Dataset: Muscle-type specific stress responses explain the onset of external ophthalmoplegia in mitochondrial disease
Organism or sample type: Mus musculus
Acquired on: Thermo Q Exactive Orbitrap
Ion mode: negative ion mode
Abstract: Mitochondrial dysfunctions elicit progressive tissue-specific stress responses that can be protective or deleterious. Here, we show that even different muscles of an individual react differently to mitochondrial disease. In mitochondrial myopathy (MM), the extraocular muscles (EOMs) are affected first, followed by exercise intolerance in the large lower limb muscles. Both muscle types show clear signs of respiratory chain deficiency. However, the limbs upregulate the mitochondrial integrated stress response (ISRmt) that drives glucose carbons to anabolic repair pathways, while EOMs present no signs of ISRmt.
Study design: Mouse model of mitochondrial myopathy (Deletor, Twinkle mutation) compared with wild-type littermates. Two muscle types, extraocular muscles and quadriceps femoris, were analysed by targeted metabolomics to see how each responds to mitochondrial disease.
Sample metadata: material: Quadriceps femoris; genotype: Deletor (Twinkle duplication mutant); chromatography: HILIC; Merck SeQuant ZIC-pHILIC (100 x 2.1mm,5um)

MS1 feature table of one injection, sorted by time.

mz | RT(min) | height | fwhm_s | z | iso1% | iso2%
101.061 | 18.37 | 3.8e5 | 101 | - | - | -
90.972 | 18.41 | 3.3e5 | 38 | - | - | -
61.006 | 18.49 | 5.7e6 | 5 | - | - | -
103.041 | 18.49 | 3.2e5 | 17 | - | - | -
73.030 | 18.49 | 2.8e5 | 11 | - | - | -
59.014 | 18.55 | 2.9e6 | 11 | - | - | -
60.997 | 18.59 | 1.6e6 | 13 | - | - | -
94.981 | 18.61 | 9.5e5 | 99 | - | - | -
152.984 | 18.61 | 2.3e5 | 10 | - | - | -
60.999 | 18.63 | 1.7e6 | 6 | - | - | -
120.973 | 18.65 | 4.2e5 | 6 | - | - | -
115.040 | 18.65 | 2.4e5 | 23 | - | - | -
89.047 | 18.67 | 3.2e5 | 32 | - | - | -
61.006 | 18.71 | 3.9e6 | 5 | - | - | -
59.985 | 18.73 | 4.4e5 | 30 | - | - | -
61.031 | 18.75 | 4.9e5 | 24 | - | - | -
60.021 | 18.75 | 3.1e5 | 87 | - | - | -
90.972 | 18.79 | 2.4e5 | 11 | - | - | -
85.030 | 18.91 | 2.3e5 | 14 | - | - | -
101.025 | 18.91 | 2.1e5 | 8 | - | - | -
80.965 | 18.93 | 4.3e5 | 24 | - | - | -
114.056 | 18.93 | 2.5e5 | 5 | - | - | -
163.061 | 18.97 | 2.4e5 | 5 | - | - | -
89.047 | 19.03 | 3.8e5 | 48 | - | - | -
143.108 | 19.03 | 3.3e5 | 52 | - | - | -
91.040 | 19.05 | 8.6e5 | 113 | - | - | -
74.025 | 19.05 | 3.1e5 | 18 | - | - | -
132.984 | 19.11 | 2.3e5 | 14 | - | - | -
75.995 | 19.11 | 2.2e5 | 10 | - | - | -
59.014 | 19.13 | 3.1e6 | 38 | - | - | -
237.124 | 19.13 | 2.5e5 | 7 | - | - | -
89.048 | 19.15 | 2.9e5 | 10 | - | - | -
103.041 | 19.17 | 3.3e5 | 26 | - | - | -
76.992 | 19.21 | 2.5e5 | 10 | - | - | -
89.028 | 19.25 | 4.1e5 | 8 | - | - | -
62.013 | 19.25 | 2.7e5 | 11 | - | - | -
61.006 | 19.33 | 7.9e6 | 10 | - | - | -
101.025 | 19.35 | 3.5e5 | 51 | - | - | -
114.056 | 19.43 | 2.6e5 | 8 | - | - | -
89.027 | 19.45 | 9.9e5 | 6 | - | - | -
